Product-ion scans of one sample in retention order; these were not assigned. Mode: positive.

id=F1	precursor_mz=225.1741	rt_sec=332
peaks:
{207.051, 27}
{206.053, 7}
{205.040, 100}
{190.960, 9}
{181.072, 6}
{180.922, 11}
{179.074, 29}
{177.078, 5}
{175.047, 4}
{165.061, 19}
{149.037, 10}
{147.056, 12}
{139.034, 7}
{137.020, 5}
{113.056, 5}

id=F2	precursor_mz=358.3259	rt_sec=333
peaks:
{316.038, 24}
{310.007, 4}
{258.951, 5}
{154.038, 7}
{153.006, 100}
{128.064, 7}
{111.079, 35}

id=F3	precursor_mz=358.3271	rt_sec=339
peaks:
{355.835, 4}
{341.050, 9}
{339.151, 4}
{316.090, 14}
{299.070, 4}
{298.085, 5}
{258.935, 9}
{256.054, 4}
{237.785, 10}
{213.048, 5}
{173.068, 5}
{153.032, 100}
{146.055, 5}
{128.029, 13}
{111.020, 43}
{100.107, 5}

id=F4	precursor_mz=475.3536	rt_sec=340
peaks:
{459.209, 12}
{458.166, 35}
{457.150, 100}
{456.177, 7}
{449.200, 6}
{448.251, 9}
{447.200, 40}
{440.178, 8}
{439.125, 32}
{435.266, 5}
{434.193, 8}
{433.162, 13}
{430.238, 5}
{429.163, 22}
{416.090, 7}
{415.170, 26}
{411.088, 5}
{376.181, 5}
{358.075, 17}
{349.021, 4}
{348.201, 5}
{348.056, 16}
{330.156, 9}
{259.061, 10}
{251.052, 23}
{246.082, 11}
{245.103, 78}
{231.038, 30}
{228.172, 5}
{227.072, 15}
{224.044, 7}
{223.092, 62}
{200.156, 4}
{199.125, 17}
{195.080, 19}
{189.015, 9}

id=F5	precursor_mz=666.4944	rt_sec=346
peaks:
{649.209, 8}
{648.319, 5}
{648.179, 29}
{630.155, 7}
{462.217, 4}
{461.181, 28}
{460.235, 100}
{443.222, 6}
{442.225, 26}
{425.161, 6}
{424.196, 13}
{415.230, 9}
{414.239, 25}
{396.235, 11}
{390.163, 9}
{372.146, 7}
{344.168, 4}
{343.130, 10}

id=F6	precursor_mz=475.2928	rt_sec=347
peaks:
{459.187, 13}
{458.140, 24}
{457.155, 100}
{456.186, 11}
{455.175, 6}
{453.658, 4}
{447.205, 10}
{442.084, 11}
{440.190, 5}
{439.260, 6}
{438.090, 4}
{433.171, 7}
{429.156, 12}
{416.181, 5}
{415.198, 7}
{358.076, 8}
{251.167, 5}
{246.066, 5}
{245.081, 32}
{230.985, 18}
{227.105, 11}
{223.092, 10}
{199.078, 10}
{195.092, 5}
{189.015, 4}
{170.997, 4}

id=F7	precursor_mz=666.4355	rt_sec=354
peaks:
{649.176, 16}
{648.231, 38}
{647.178, 21}
{630.177, 11}
{629.040, 7}
{552.966, 4}
{538.095, 4}
{462.269, 8}
{461.210, 31}
{460.227, 100}
{445.107, 24}
{443.173, 5}
{442.192, 22}
{424.216, 7}
{415.197, 5}
{414.192, 14}
{396.208, 6}
{391.221, 4}
{390.091, 6}
{354.108, 6}
{344.099, 6}
{343.139, 9}
{326.154, 8}

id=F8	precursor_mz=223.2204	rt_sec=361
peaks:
{205.040, 28}
{203.044, 10}
{191.012, 6}
{182.067, 6}
{180.997, 100}
{180.144, 7}
{179.055, 20}
{177.084, 12}
{174.898, 4}
{163.111, 5}
{147.032, 8}
{144.997, 4}
{122.022, 5}
{119.004, 5}

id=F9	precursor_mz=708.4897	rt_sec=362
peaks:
{706.396, 18}
{691.240, 14}
{690.256, 35}
{560.356, 7}
{461.231, 22}
{460.225, 100}
{443.187, 5}
{442.205, 19}
{424.212, 8}
{415.257, 5}
{414.275, 11}
{396.211, 9}
{390.208, 4}
{343.107, 7}

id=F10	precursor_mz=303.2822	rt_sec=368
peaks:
{286.046, 17}
{285.042, 100}
{273.042, 10}
{260.013, 11}
{259.081, 39}

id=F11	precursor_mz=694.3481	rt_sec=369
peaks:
{676.941, 27}
{676.323, 10}
{675.936, 100}
{675.345, 7}
{674.003, 10}
{658.959, 20}
{658.019, 47}
{632.993, 22}
{632.000, 45}
{614.961, 24}
{613.987, 59}
{596.981, 8}
{595.974, 6}
{570.949, 6}
{570.038, 8}
{525.000, 6}
{508.978, 5}
{478.927, 4}
{374.922, 5}
{259.072, 12}
{258.054, 56}
{257.033, 7}
{243.046, 13}

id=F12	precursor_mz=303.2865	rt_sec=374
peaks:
{286.025, 19}
{285.021, 100}
{283.039, 5}
{273.001, 5}
{259.040, 30}

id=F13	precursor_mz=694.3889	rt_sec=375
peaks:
{677.147, 68}
{676.286, 25}
{675.979, 100}
{675.194, 54}
{674.342, 10}
{674.150, 22}
{665.037, 9}
{663.198, 13}
{661.059, 11}
{660.206, 14}
{658.949, 27}
{657.981, 62}
{657.506, 7}
{657.178, 22}
{641.032, 7}
{632.979, 13}
{631.960, 48}
{615.031, 24}
{613.935, 48}
{606.267, 9}
{595.964, 7}
{593.225, 8}
{571.012, 10}
{570.022, 19}
{569.133, 21}
{568.091, 7}
{567.189, 30}
{480.006, 8}
{478.941, 8}
{446.185, 12}
{348.069, 8}
{339.149, 7}
{337.154, 12}
{259.079, 10}
{258.050, 58}
{243.018, 19}

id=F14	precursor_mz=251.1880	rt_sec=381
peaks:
{233.121, 34}
{219.154, 7}
{215.097, 5}
{209.092, 88}
{208.092, 18}
{207.043, 7}
{205.082, 25}
{194.992, 8}
{193.019, 24}
{191.104, 28}
{189.011, 6}
{187.069, 5}
{181.009, 6}
{177.054, 13}
{173.183, 5}
{169.079, 8}
{168.014, 100}
{167.032, 91}
{165.025, 8}
{163.075, 11}
{161.019, 16}
{159.116, 5}
{157.028, 5}
{153.075, 5}
{148.997, 10}
{147.135, 5}
{146.085, 5}
{145.026, 8}
{141.039, 10}
{139.023, 96}
{131.114, 10}
{111.006, 22}

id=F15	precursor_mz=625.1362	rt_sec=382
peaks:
{608.056, 13}
{607.051, 7}
{606.150, 15}
{605.229, 4}
{590.013, 9}
{564.176, 4}
{490.141, 5}
{489.110, 28}
{488.111, 100}
{463.181, 7}
{462.193, 21}
{461.145, 6}
{460.103, 16}
{393.146, 5}
{365.064, 4}
{364.066, 11}

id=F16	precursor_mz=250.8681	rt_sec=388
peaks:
{233.057, 19}
{232.060, 13}
{231.049, 100}
{221.066, 16}
{219.069, 22}
{217.016, 20}
{209.057, 12}
{208.055, 11}
{207.059, 62}
{206.103, 12}
{205.080, 37}
{203.077, 36}
{198.995, 8}
{193.055, 12}
{191.034, 10}
{190.085, 16}
{189.071, 74}
{187.046, 13}
{179.010, 7}
{177.056, 8}
{175.138, 6}
{174.996, 15}
{174.077, 7}
{173.020, 40}
{171.102, 8}
{168.106, 14}
{167.025, 17}
{165.035, 7}
{161.076, 15}
{160.866, 8}
{147.023, 9}
{145.100, 14}
{143.119, 6}
{139.009, 28}
{133.103, 6}
{126.991, 27}

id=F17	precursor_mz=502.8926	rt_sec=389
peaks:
{485.142, 4}
{484.102, 5}
{476.190, 19}
{475.164, 70}
{462.116, 6}
{461.143, 37}
{444.158, 15}
{443.130, 63}
{376.074, 23}
{359.109, 15}
{358.091, 100}
{316.090, 9}
{249.002, 7}
{231.009, 9}

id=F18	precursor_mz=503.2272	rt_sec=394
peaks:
{485.121, 9}
{484.133, 6}
{476.152, 18}
{475.168, 71}
{462.168, 4}
{461.126, 29}
{444.084, 12}
{443.102, 46}
{376.086, 18}
{359.079, 18}
{358.119, 100}
{316.035, 8}
{231.022, 13}

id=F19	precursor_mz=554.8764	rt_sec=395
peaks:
{290.063, 11}
{289.029, 100}
{228.010, 12}

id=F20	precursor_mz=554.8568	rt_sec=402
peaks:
{538.119, 10}
{537.171, 21}
{536.088, 13}
{535.210, 4}
{535.057, 14}
{525.047, 5}
{520.200, 21}
{518.172, 4}
{510.053, 4}
{500.094, 5}
{493.191, 4}
{439.198, 5}
{304.137, 7}
{290.084, 11}
{289.054, 100}
{287.019, 4}
{256.896, 4}
{228.013, 8}

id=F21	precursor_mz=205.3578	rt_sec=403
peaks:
{193.960, 14}
{187.154, 16}
{186.888, 22}
{186.025, 19}
{185.128, 39}
{177.078, 17}
{175.864, 7}
{175.028, 100}
{173.030, 98}
{165.022, 6}
{163.210, 19}
{161.007, 35}
{145.002, 93}
{133.021, 7}
{119.036, 7}
{116.899, 9}

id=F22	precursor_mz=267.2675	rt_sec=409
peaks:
{250.059, 20}
{249.035, 6}
{236.012, 9}
{235.028, 100}
{234.111, 15}
{233.097, 98}
{208.172, 7}
{207.118, 32}
{206.065, 28}
{205.086, 23}
{191.033, 9}
{189.076, 5}
{180.050, 4}
{179.057, 4}
{177.068, 5}
{173.065, 8}
{167.088, 5}
{161.080, 16}
{147.084, 5}
{145.103, 5}
{139.060, 11}

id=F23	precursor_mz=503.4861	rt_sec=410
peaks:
{485.153, 6}
{478.023, 9}
{476.171, 10}
{475.189, 52}
{462.198, 6}
{461.127, 14}
{460.078, 7}
{444.187, 12}
{443.151, 47}
{418.073, 17}
{400.005, 8}
{378.001, 55}
{376.115, 10}
{365.104, 8}
{360.037, 13}
{359.087, 16}
{358.077, 100}
{318.001, 29}
{291.003, 4}

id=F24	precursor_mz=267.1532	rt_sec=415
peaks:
{250.147, 6}
{235.043, 36}
{234.024, 12}
{233.057, 100}
{207.053, 16}
{206.034, 6}
{205.082, 8}
{161.098, 6}
{139.066, 5}

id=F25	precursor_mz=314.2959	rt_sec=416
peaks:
{252.084, 16}
{251.073, 100}
{224.046, 5}
{223.053, 39}
{222.029, 47}
{208.078, 10}
{195.117, 5}
{179.069, 9}
{177.082, 5}

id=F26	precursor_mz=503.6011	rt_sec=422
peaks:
{476.161, 7}
{475.190, 28}
{461.173, 13}
{444.216, 7}
{443.161, 36}
{378.048, 4}
{359.077, 15}
{358.078, 100}

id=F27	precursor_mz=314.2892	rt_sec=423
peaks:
{300.976, 4}
{297.094, 7}
{296.177, 20}
{295.121, 7}
{294.144, 6}
{279.212, 5}
{267.052, 6}
{252.033, 7}
{251.083, 100}
{224.051, 5}
{223.056, 46}
{222.049, 41}
{208.076, 9}
{195.058, 5}
{194.084, 5}
{179.039, 9}
{177.013, 8}
{167.087, 4}

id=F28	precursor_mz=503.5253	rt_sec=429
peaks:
{487.060, 8}
{486.113, 7}
{485.197, 21}
{484.089, 7}
{476.146, 11}
{475.163, 32}
{469.135, 4}
{468.061, 5}
{467.244, 4}
{461.115, 12}
{459.292, 5}
{444.052, 4}
{443.135, 31}
{442.143, 5}
{377.997, 85}
{360.003, 20}
{359.112, 19}
{358.105, 100}
{351.044, 14}
{317.976, 18}
{316.130, 4}
{299.976, 5}
{281.994, 4}

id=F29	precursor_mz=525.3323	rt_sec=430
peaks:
{515.037, 5}
{509.119, 13}
{508.133, 13}
{507.171, 25}
{506.068, 14}
{491.156, 4}
{490.141, 12}
{489.084, 9}
{482.029, 7}
{481.169, 9}
{471.270, 4}
{469.170, 7}
{467.251, 9}
{466.146, 12}
{465.171, 15}
{464.104, 5}
{463.224, 4}
{462.108, 7}
{452.163, 7}
{446.870, 5}
{399.093, 14}
{398.103, 100}
{391.169, 5}
{381.097, 7}
{380.064, 26}
{379.116, 6}
{368.268, 5}
{364.122, 8}
{362.301, 5}
{349.149, 4}
{338.089, 13}
{301.049, 4}
{282.989, 5}
{253.049, 8}
{249.022, 5}
{245.064, 4}

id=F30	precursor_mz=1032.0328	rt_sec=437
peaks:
{549.020, 9}
{548.039, 23}
{547.056, 100}
{420.018, 19}

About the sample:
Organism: Fungi
MS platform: amaZon X
Preparation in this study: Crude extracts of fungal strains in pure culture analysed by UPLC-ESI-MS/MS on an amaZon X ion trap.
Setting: root endosphere isolate
Material: crude extract of pure fungal culture
Method: UPLC-ESI-MS/MS, amaZon X
Project: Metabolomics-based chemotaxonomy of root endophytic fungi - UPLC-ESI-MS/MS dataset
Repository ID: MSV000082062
